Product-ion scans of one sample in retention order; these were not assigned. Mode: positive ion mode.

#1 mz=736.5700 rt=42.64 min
No.	质荷比	相对强度
1	184.0198	100
2	185.0324	29
3	186.0290	12
4	359.2511	7
5	378.2485	26
6	718.5642	6

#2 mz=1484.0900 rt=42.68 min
No.	质荷比	相对强度
1	690.7206	19
2	692.6677	8
3	716.6122	68
4	717.5405	4
5	718.6947	100
6	730.7213	19
7	732.5845	13
8	742.6434	61
9	744.1917	5
10	747.4916	3
11	756.9446	7
12	766.7098	73
13	768.6509	93
14	769.7074	5
15	780.6477	13
16	782.7868	14
17	792.7241	12
18	794.7290	29
19	808.7235	4
20	883.7145	3
21	899.7592	4
22	925.9166	7
23	949.7172	10
24	1425.1555	13

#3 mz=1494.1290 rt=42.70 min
No.	质荷比	相对强度
1	734.6268	85
2	748.6266	13
3	760.6299	100
4	761.6473	4
5	774.6227	14
6	917.6829	6
7	943.7236	6
8	1435.1421	6

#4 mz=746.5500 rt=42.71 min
No.	质荷比	相对强度
1	184.0310	100
2	185.0033	10
3	186.0221	3
4	386.2294	3
5	605.5266	10
6	623.5424	4
7	703.4753	53

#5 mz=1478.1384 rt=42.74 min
No.	质荷比	相对强度
1	718.6233	100
2	732.6638	12
3	734.6196	19
4	743.7343	3
5	744.6412	34
6	748.6574	4
7	758.6647	3
8	760.6208	67
9	761.5730	5
10	774.6421	14
11	901.7228	3
12	943.7067	9
13	1419.1724	7

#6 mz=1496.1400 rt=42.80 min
No.	质荷比	相对强度
1	734.6174	51
2	735.6115	95
3	736.6190	52
4	748.6467	6
5	749.6237	12
6	750.5900	7
7	760.6367	57
8	761.6254	100
9	762.6205	61
10	774.7760	7
11	775.6411	14
12	776.6771	10
13	918.6865	6
14	919.7369	4
15	944.6990	7
16	945.7411	4
17	1437.1511	12

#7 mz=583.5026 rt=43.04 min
No.	质荷比	相对强度
1	135.0483	4
2	171.0525	4
3	185.1925	3
4	189.0991	4
5	201.1174	5
6	203.1398	9
7	257.1694	3
8	261.2362	7
9	267.1853	6
10	269.1897	22
11	271.1956	5
12	277.1919	8
13	279.2318	100
14	285.1910	16
15	287.1855	6
16	305.2476	3
17	425.4707	6
18	491.4762	20
19	509.5396	8
20	527.3818	29
21	547.6240	5
22	565.5293	35

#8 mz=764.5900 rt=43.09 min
No.	质荷比	相对强度
1	184.0721	100
2	185.0757	41
3	186.0764	42
4	187.0798	9

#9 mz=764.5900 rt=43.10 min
No.	质荷比	相对强度
1	184.0046	100
2	185.0029	50
3	186.0099	55
4	186.9924	13
5	623.5402	7
6	705.5178	6

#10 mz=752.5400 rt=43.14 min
No.	质荷比	相对强度
1	361.2616	13
2	362.2709	22
3	363.2797	15
4	364.2535	59
5	365.2620	81
6	366.2554	39
7	387.2993	19
8	388.2903	36
9	389.3099	29
10	390.2706	65
11	391.2736	100
12	392.2839	58
13	611.5539	10
14	734.5853	64

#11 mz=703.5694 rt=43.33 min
No.	质荷比	相对强度
1	184.0490	100
2	463.2264	5
3	605.5303	15
4	685.5958	15

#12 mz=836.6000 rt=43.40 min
No.	质荷比	相对强度
1	184.0363	100
2	185.0106	10
3	186.0075	3
4	651.5810	28

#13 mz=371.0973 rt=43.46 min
No.	质荷比	相对强度
1	91.0567	15
2	149.0433	4
3	266.9974	5
4	268.9758	8
5	285.0072	100
6	299.0590	5
7	355.0667	37

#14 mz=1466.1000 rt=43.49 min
No.	质荷比	相对强度
1	704.6481	8
2	705.5748	24
3	706.5432	87
4	719.6466	3
5	720.5671	10
6	731.7075	4
7	732.5779	25
8	734.5554	23
9	735.6508	6
10	746.6194	4
11	760.5952	100
12	761.6012	41
13	762.6045	11
14	774.6300	13
15	775.6979	4
16	943.7535	21
17	944.6592	29
18	1407.1838	10

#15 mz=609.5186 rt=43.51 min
No.	质荷比	相对强度
1	161.1722	5
2	199.1697	4
3	203.1034	3
4	213.1875	3
5	261.2422	4
6	267.1852	4
7	269.2796	7
8	277.3102	7
9	279.2384	100
10	281.1931	3
11	285.2098	9
12	287.2972	5
13	293.1777	4
14	305.2850	27
15	311.2788	8
16	313.2572	4
17	331.3777	3
18	355.0625	35
19	451.5367	3
20	517.4458	6
21	535.5527	7
22	553.3746	16
23	591.5470	35
24	592.3304	5

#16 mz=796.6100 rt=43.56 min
No.	质荷比	相对强度
1	184.0140	100
2	185.0035	25
3	186.0009	8
4	655.5715	11
5	779.5254	22

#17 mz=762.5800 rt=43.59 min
No.	质荷比	相对强度
1	184.0183	100
2	185.0114	28
3	186.0001	11

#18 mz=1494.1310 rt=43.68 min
No.	质荷比	相对强度
1	734.5864	87
2	748.6292	14
3	760.6143	100
4	761.6003	3
5	774.6284	14
6	917.6925	5
7	943.6715	6
8	1435.1323	5

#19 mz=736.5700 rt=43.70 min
No.	质荷比	相对强度
1	184.0218	100
2	185.0031	31
3	186.0127	13

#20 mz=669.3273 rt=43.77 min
No.	质荷比	相对强度
1	277.3105	6
2	295.2637	83
3	340.0010	24
4	652.2766	100

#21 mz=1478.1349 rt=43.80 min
No.	质荷比	相对强度
1	692.6206	7
2	717.6352	6
3	718.6152	100
4	719.2603	3
5	732.6572	10
6	734.6676	11
7	744.7075	16
8	760.6199	67
9	761.6812	7
10	774.6040	15
11	786.6837	6
12	901.7898	4
13	943.7789	12
14	1419.1860	8

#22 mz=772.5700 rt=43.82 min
No.	质荷比	相对强度
1	184.0242	100
2	184.9410	9
3	186.0222	3
4	386.2616	5
5	631.5396	17
6	649.5670	8
7	713.4686	7
8	729.5165	91

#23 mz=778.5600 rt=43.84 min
No.	质荷比	相对强度
1	387.2716	24
2	388.2899	41
3	389.2909	29
4	390.2602	73
5	391.2662	100
6	392.2665	59
7	421.3827	5
8	609.6066	4
9	637.5858	82
10	760.6020	28

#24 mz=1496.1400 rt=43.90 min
No.	质荷比	相对强度
1	734.6210	60
2	735.6275	95
3	736.6276	56
4	748.7069	6
5	749.6542	15
6	750.7556	9
7	760.6249	56
8	761.7289	100
9	762.6633	58
10	774.6852	6
11	775.6749	11
12	776.7125	9
13	918.7666	5
14	919.7997	5
15	944.8208	5
16	945.6063	4
17	1437.2129	13

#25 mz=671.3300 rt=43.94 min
No.	质荷比	相对强度
1	295.2931	45
2	296.3157	19
3	297.3276	21
4	340.0301	8
5	341.0754	5
6	342.0009	16
7	653.2430	8
8	654.3201	100

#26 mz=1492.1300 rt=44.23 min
No.	质荷比	相对强度
1	706.5784	13
2	731.7079	7
3	732.5952	98
4	734.6880	10
5	746.5326	14
6	758.6024	10
7	760.6322	100
8	761.7139	8
9	774.6282	16
10	786.6641	13
11	915.7167	6
12	943.6954	10
13	944.7386	4
14	969.7848	4
15	1433.1685	8

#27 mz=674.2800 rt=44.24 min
No.	质荷比	相对强度
1	311.1839	23
2	336.2469	3
3	364.2323	100
4	656.5051	27
5	657.3414	12

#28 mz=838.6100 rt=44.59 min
No.	质荷比	相对强度
1	184.0383	100
2	185.0374	21
3	185.9979	5
4	653.6035	29

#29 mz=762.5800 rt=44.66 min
No.	质荷比	相对强度
1	184.0201	100
2	185.0004	29
3	186.0065	11
4	378.2750	22
5	385.2632	7
6	744.5326	3

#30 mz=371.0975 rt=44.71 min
No.	质荷比	相对强度
1	91.0566	12
2	266.9978	4
3	268.9753	10
4	281.0485	4
5	285.0072	100
6	299.0588	4
7	355.0663	37

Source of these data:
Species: Homo sapiens
Acquired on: LTQ Orbitrap Velos
Preparation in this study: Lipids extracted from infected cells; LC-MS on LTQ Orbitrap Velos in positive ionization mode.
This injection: material: cells; method: lipidomics, positive ionization, LTQ Orbitrap Velos; dose: MOI 5; strain: 2B4; treatment: mock infection; time: 24 h post-infection
Dataset: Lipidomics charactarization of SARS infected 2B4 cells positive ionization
